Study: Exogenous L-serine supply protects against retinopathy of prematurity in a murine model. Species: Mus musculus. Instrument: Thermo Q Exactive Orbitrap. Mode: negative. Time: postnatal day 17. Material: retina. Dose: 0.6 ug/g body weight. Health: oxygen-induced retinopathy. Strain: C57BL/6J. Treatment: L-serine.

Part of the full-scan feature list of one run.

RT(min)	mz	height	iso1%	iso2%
5.54	144.019	1.6e4	-	-
5.54	76.951	1.2e4	-	-
5.57	145.058	1.1e4	-	-
5.59	120.993	6.3e4	-	-
5.59	82.960	1.2e4	-	-
5.61	235.952	6.6e4	-	-
5.61	208.926	6.5e4	-	-
5.61	169.054	3.7e4	-	-
5.61	255.087	1.7e4	-	-
5.61	134.045	1.5e4	-	-
5.61	186.112	1.4e4	-	-
5.61	84.693	1.4e4	-	-
5.61	105.016	1.3e4	-	-
5.61	88.487	1.2e4	-	-
5.63	106.060	8.4e4	12	-
5.63	162.980	4.0e4	-	-
5.63	87.007	3.2e4	-	-
5.63	163.097	1.7e4	-	-
5.63	254.115	1.2e4	-	-
5.65	205.072	2.7e4	-	-
5.65	210.924	2.6e4	-	-
5.68	87.044	4.0e4	-	-
5.68	252.086	3.8e4	-	-
5.68	135.969	2.2e4	-	-
5.68	203.075	1.2e4	-	-
5.70	117.019	5.6e4	-	-
5.70	135.030	5.0e4	-	-
5.70	172.050	2.1e4	-	-
5.70	93.027	1.4e4	-	-
5.72	106.059	9.2e4	-	-
5.72	96.959	2.5e4	-	-
5.72	167.978	2.4e4	-	-
5.72	254.069	1.6e4	-	-
5.76	176.954	5.1e4	-	-
5.76	146.907	2.4e4	-	-
5.76	178.952	2.1e4	-	-
5.81	135.030	4.0e4	-	-
5.81	292.890	1.6e4	-	-
5.81	267.232	1.3e4	-	-
5.83	124.006	4.8e4	-	-
5.83	211.014	1.9e4	-	-
5.83	202.107	1.4e4	-	-
5.83	249.006	1.4e4	-	-
5.85	265.887	3.0e4	-	-
5.85	499.148	1.4e4	-	-
5.85	485.132	1.4e4	-	-
5.92	143.045	3.7e4	-	-
5.94	362.998	7.6e4	11	-
5.94	120.019	5.4e4	-	-
5.94	267.885	2.8e4	-	-
5.94	253.074	1.7e4	-	-
5.94	379.074	1.5e4	-	-
5.94	344.034	1.3e4	-	-
5.96	133.014	2.3e4	-	-
5.96	109.050	1.4e4	-	-
5.96	121.028	1.4e4	-	-
5.98	287.013	1.3e4	-	-
6.00	134.007	2.2e4	-	-
6.00	163.039	1.9e4	-	-
6.00	88.487	1.2e4	-	-
6.00	111.007	1.1e4	-	-
6.02	456.129	3.1e4	-	-
6.02	238.038	1.4e4	-	-
6.04	305.976	7.4e4	-	-
6.04	399.108	5.9e4	-	-
6.04	329.084	2.8e4	-	-
6.04	190.016	2.4e4	-	-
6.04	163.984	2.2e4	-	-
6.04	134.017	2.1e4	-	-
6.04	229.935	1.3e4	-	-
6.07	135.030	3.8e4	-	-
6.07	204.999	3.4e4	-	-
6.07	172.050	1.8e4	-	-
6.07	188.064	1.5e4	-	-
6.07	241.119	1.5e4	-	-
6.07	230.067	1.2e4	-	-
6.09	115.039	7.2e4	-	-
6.09	173.008	3.1e4	-	-
6.09	224.022	1.2e4	-	-
6.11	136.018	9.3e4	-	-
6.11	101.059	9.1e4	-	-
6.11	266.088	4.0e4	-	-
6.11	195.967	3.1e4	-	-
6.11	223.075	1.9e4	-	-
6.11	404.032	1.3e4	-	-
6.13	288.070	2.3e4	-	-
6.13	135.043	2.1e4	-	-
6.13	79.956	2.0e4	-	-
6.13	84.694	1.5e4	-	-
6.13	79.956	1.4e4	-	-
6.15	135.030	3.6e4	-	-
6.15	93.044	3.0e4	-	-
6.15	107.055	2.8e4	-	-
6.15	165.978	2.7e4	-	-
6.15	134.074	1.5e4	-	-
6.15	116.958	1.2e4	-	-
6.17	137.034	5.9e4	-	-
6.17	107.055	3.3e4	-	-
6.17	94.996	2.7e4	-	-
6.19	106.060	9.0e4	-	-
6.19	166.055	2.6e4	-	-
6.23	167.016	2.4e4	-	-
6.25	155.008	9.3e4	-	-
6.25	116.927	7.5e4	-	-
6.25	194.938	3.5e4	-	-
6.25	249.006	2.8e4	-	-
6.25	94.963	2.8e4	-	-
6.25	79.956	2.0e4	-	-
6.25	106.979	1.7e4	-	-
6.25	195.977	1.4e4	-	-
6.25	73.028	1.2e4	-	-
6.25	217.834	1.2e4	-	-
6.27	107.015	3.1e4	-	-
6.29	232.923	5.0e4	-	-
6.29	155.945	2.1e4	-	-
6.29	174.953	2.0e4	-	-
6.29	187.998	1.8e4	-	-
6.32	205.866	1.5e4	-	-
6.32	156.943	1.4e4	-	-
6.32	145.990	1.4e4	-	-
6.32	235.020	1.3e4	-	-
6.32	78.384	1.2e4	-	-
6.36	106.020	8.8e4	-	-
6.36	312.998	2.9e4	-	-
6.36	154.941	2.6e4	-	-
6.36	156.939	1.7e4	-	-
6.36	227.067	1.3e4	-	-
6.36	180.040	1.3e4	-	-
6.36	69.916	1.2e4	-	-
6.36	117.927	1.2e4	-	-
6.36	230.067	1.2e4	-	-
6.38	139.005	2.0e4	-	-
6.41	106.059	9.3e4	-	-
6.41	218.160	2.2e4	-	-
6.41	96.959	1.3e4	-	-
6.41	137.026	1.3e4	-	-
6.43	88.039	4.5e4	-	-
6.43	173.956	4.0e4	-	-
6.43	281.098	3.4e4	-	-
6.43	210.043	2.4e4	-	-
6.45	140.985	7.6e4	-	-
6.45	392.067	7.2e4	-	-
6.45	136.006	6.0e4	-	-
6.45	437.213	4.5e4	-	-
6.45	220.106	2.3e4	-	-
6.45	322.076	1.2e4	-	-
6.47	135.030	4.5e4	-	-
6.47	240.084	3.1e4	-	-
6.47	292.890	1.7e4	-	-
6.47	219.099	1.5e4	-	-
6.47	254.103	1.4e4	-	-
6.47	239.067	1.3e4	-	-
6.47	241.119	1.1e4	-	-
6.49	152.001	8.3e4	-	-
6.49	96.044	1.2e4	-	-
6.53	106.019	6.8e4	-	-
6.53	67.029	3.3e4	-	-
6.53	203.067	1.2e4	-	-
6.53	274.111	1.2e4	-	-
6.55	287.069	1.2e4	-	-
6.59	180.032	5.1e4	-	-
6.59	146.081	4.9e4	-	-
6.59	380.076	4.4e4	-	-
6.59	250.038	2.4e4	-	-
6.59	197.966	1.5e4	-	-
6.62	339.049	2.4e4	-	-
6.62	218.162	1.6e4	-	-
6.62	244.083	1.2e4	-	-
6.64	106.020	7.2e4	-	-
6.64	218.044	1.8e4	-	-
6.64	253.119	1.2e4	-	-
6.66	110.997	3.7e4	-	-
6.66	111.039	2.3e4	-	-
6.68	309.111	2.1e4	-	-
6.68	434.140	1.3e4	-	-
6.68	84.697	1.3e4	-	-
6.70	110.023	4.7e4	-	-
6.70	164.056	4.0e4	-	-
6.70	556.240	2.7e4	-	-
6.70	112.016	2.0e4	-	-
6.70	396.070	1.7e4	-	-
6.74	140.034	1.7e4	-	-
6.74	495.116	1.7e4	-	-
6.76	265.043	8.6e4	12	-
6.76	583.268	5.7e4	39	-
6.76	166.053	3.8e4	-	-
6.76	111.040	3.5e4	-	-
6.76	509.112	3.0e4	-	-
6.76	303.028	2.9e4	-	-
6.76	73.028	2.3e4	-	-
6.76	152.034	1.7e4	-	-
6.76	153.997	1.7e4	-	-
6.76	410.122	1.6e4	-	-
6.78	555.237	9.6e4	-	-
6.78	569.252	7.9e4	30	-
6.78	381.005	6.6e4	-	-
6.78	106.060	5.8e4	-	-
6.78	541.221	4.1e4	27	-
6.78	110.998	2.8e4	-	-
6.78	94.996	2.6e4	-	-
6.78	169.016	2.4e4	-	-
6.78	132.866	2.4e4	-	-
6.78	94.963	2.1e4	-	-
6.78	425.012	1.9e4	-	-
6.81	134.863	2.0e4	-	-
6.81	281.017	2.0e4	-	-
6.81	305.035	1.6e4	-	-
6.83	234.098	1.3e4	-	-
6.83	134.040	1.3e4	-	-
6.87	130.049	4.8e4	-	-
6.87	94.962	2.6e4	-	-
6.89	212.833	3.1e4	-	-
6.89	107.015	3.0e4	-	-
6.89	203.833	2.4e4	-	-
6.89	133.998	2.2e4	-	-
6.89	333.093	2.2e4	-	-
6.89	100.680	2.1e4	-	-
6.89	134.041	2.1e4	-	-
6.89	216.829	1.4e4	-	-
6.89	135.943	1.3e4	-	-
6.91	194.938	5.2e4	-	-
6.91	328.044	3.3e4	-	-
6.91	292.890	3.0e4	-	-
6.91	152.081	1.7e4	-	-
6.91	310.034	1.5e4	-	-
6.91	82.569	1.3e4	-	-
6.93	223.038	5.3e4	-	-
6.93	205.831	2.7e4	-	-
6.93	148.990	2.5e4	-	-
6.93	156.943	2.4e4	-	-
6.93	89.255	2.2e4	-	-
6.93	78.381	2.2e4	-	-
6.93	69.915	2.0e4	-	-
6.93	279.664	1.9e4	-	-
6.93	134.971	1.8e4	-	-
6.93	310.901	1.7e4	-	-
6.93	221.029	1.6e4	-	-
6.93	115.520	1.3e4	-	-
6.96	84.696	3.7e4	-	-
6.96	78.383	2.8e4	-	-
6.96	271.974	2.4e4	-	-
6.96	99.007	2.1e4	-	-
6.96	684.124	2.1e4	-	-
6.96	462.297	2.0e4	-	-
6.96	906.105	1.9e4	-	-
6.98	88.792	3.5e4	-	-
6.98	69.916	2.9e4	-	-
6.98	84.696	2.9e4	-	-
6.98	201.056	2.8e4	-	-
6.98	191.037	2.6e4	-	-
6.98	155.945	2.6e4	-	-
6.98	86.023	2.2e4	-	-
6.98	86.188	1.7e4	-	-
6.98	67.334	1.7e4	-	-
6.98	203.056	1.6e4	-	-
6.98	78.352	1.6e4	-	-
6.98	121.028	1.6e4	-	-
6.98	272.971	1.5e4	-	-
6.98	137.053	1.3e4	-	-
7.00	190.072	9.5e4	-	-
7.00	71.013	8.5e4	-	-
7.00	256.030	8.3e4	-	-
7.00	154.060	5.6e4	-	-
7.00	134.046	5.3e4	-	-
7.00	117.019	4.9e4	-	-
7.00	113.034	3.9e4	-	-
7.00	88.488	3.8e4	-	-
7.00	177.039	3.6e4	-	-
7.00	89.254	3.5e4	-	-
7.00	192.997	3.5e4	-	-
7.00	147.030	3.2e4	-	-
7.00	69.916	3.2e4	-	-
7.00	221.945	3.2e4	-	-
7.00	134.039	2.9e4	-	-
7.00	157.310	2.9e4	-	-
7.00	67.029	2.9e4	-	-
7.00	239.058	2.9e4	-	-
7.00	115.575	2.7e4	-	-
7.00	69.890	2.3e4	-	-
7.00	489.807	2.0e4	-	-
7.00	226.527	2.0e4	-	-
7.00	100.039	1.9e4	-	-
7.00	84.533	1.8e4	-	-
7.00	130.021	1.7e4	-	-
7.00	137.985	1.7e4	-	-
7.00	87.748	1.7e4	-	-
7.00	78.353	1.6e4	-	-
7.00	82.158	1.5e4	-	-
7.00	78.385	1.4e4	-	-
7.00	129.044	1.3e4	-	-
7.00	134.054	1.3e4	-	-
7.02	115.019	3.6e4	-	-
7.02	84.697	3.5e4	-	-
7.02	78.383	3.2e4	-	-
7.02	298.988	2.8e4	-	-
7.02	462.301	2.8e4	-	-
7.02	194.048	2.7e4	-	-
7.02	100.679	2.4e4	-	-
7.02	115.576	2.3e4	-	-
7.02	629.241	2.0e4	-	-
7.02	88.430	1.9e4	-	-
7.02	252.017	1.8e4	-	-
7.02	178.982	1.8e4	-	-
7.02	67.031	1.5e4	-	-
7.02	69.918	1.4e4	-	-
7.02	285.270	1.3e4	-	-
7.04	87.044	4.3e4	-	-
7.04	106.020	3.6e4	-	-
7.04	107.055	2.7e4	-	-
7.04	88.487	2.6e4	-	-
7.04	187.212	2.0e4	-	-
7.04	294.992	2.0e4	-	-
7.04	122.071	1.9e4	-	-
7.04	123.066	1.9e4	-	-
7.04	222.077	1.9e4	-	-
7.04	90.522	1.8e4	-	-
7.04	170.071	1.6e4	-	-
7.04	399.058	1.6e4	-	-
7.04	232.928	1.5e4	-	-
7.04	197.004	1.5e4	-	-
7.04	81.548	1.4e4	-	-
7.04	85.315	1.4e4	-	-
7.06	269.978	5.0e4	-	-
7.06	219.032	3.8e4	-	-
7.06	379.099	3.6e4	-	-
7.06	90.011	3.2e4	-	-
7.06	221.943	2.6e4	-	-
7.06	78.384	2.2e4	-	-
7.06	353.950	2.2e4	-	-
7.06	88.488	2.1e4	-	-
7.06	78.385	2.0e4	-	-
7.06	157.312	2.0e4	-	-
7.06	134.042	1.9e4	-	-
7.06	88.791	1.9e4	-	-
7.06	131.043	1.9e4	-	-
7.06	72.992	1.8e4	-	-
7.06	78.353	1.8e4	-	-
7.06	462.306	1.7e4	-	-
7.06	69.035	1.6e4	-	-
7.06	188.020	1.3e4	-	-
7.09	199.036	9.7e4	-	-
7.09	235.038	7.6e4	-	-
7.09	350.108	4.8e4	-	-
7.09	135.002	3.9e4	-	-
7.09	223.962	3.8e4	-	-
7.09	287.988	3.7e4	-	-
7.09	433.120	3.0e4	-	-
7.09	172.986	2.7e4	-	-
7.09	309.024	2.5e4	-	-
7.09	336.897	2.4e4	-	-
7.09	827.819	2.4e4	-	-
7.09	91.717	1.7e4	-	-
7.09	226.529	1.3e4	-	-
7.09	134.022	1.3e4	-	-
7.11	182.011	9.7e4	-	-
7.11	315.032	2.8e4	-	-
7.11	187.107	2.2e4	-	-
7.11	116.034	2.2e4	-	-
7.11	74.023	1.9e4	-	-
7.11	225.961	1.7e4	-	-
7.11	214.108	1.3e4	-	-
7.13	245.077	2.7e4	-	-
7.13	69.917	1.6e4	-	-
7.13	353.953	1.4e4	-	-
7.13	308.995	1.3e4	-	-
7.13	102.055	1.3e4	-	-
7.13	93.044	1.2e4	-	-
7.13	149.082	1.2e4	-	-
7.15	136.027	5.7e4	-	-
7.15	176.001	2.7e4	-	-
7.15	130.049	2.1e4	-	-
7.15	330.977	1.5e4	-	-
7.15	123.030	1.2e4	-	-
7.15	158.015	1.2e4	-	-
7.17	87.044	5.0e4	-	-
7.17	125.015	2.8e4	-	-
7.17	172.050	1.5e4	-	-
7.17	267.098	1.4e4	-	-
7.19	104.024	1.8e4	-	-
7.19	96.008	1.4e4	-	-
7.21	125.989	1.5e4	-	-
7.21	238.083	1.3e4	-	-
7.24	369.060	3.2e4	-	-
7.24	298.955	1.7e4	-	-
7.26	106.979	3.2e4	-	-
7.28	79.956	6.6e4	-	-
7.28	322.091	3.6e4	-	-
7.28	73.028	3.6e4	-	-
7.28	137.023	3.1e4	-	-
7.28	124.965	2.3e4	-	-
7.28	164.109	2.0e4	-	-
7.28	107.015	1.6e4	-	-
7.31	134.046	3.9e4	-	-
7.31	119.033	3.7e4	-	-
7.31	121.028	1.6e4	-	-
7.33	147.044	9.3e4	10	-
7.33	408.140	1.9e4	-	-
7.33	192.088	1.3e4	-	-
7.33	152.081	1.1e4	-	-
7.33	209.022	1.1e4	-	-
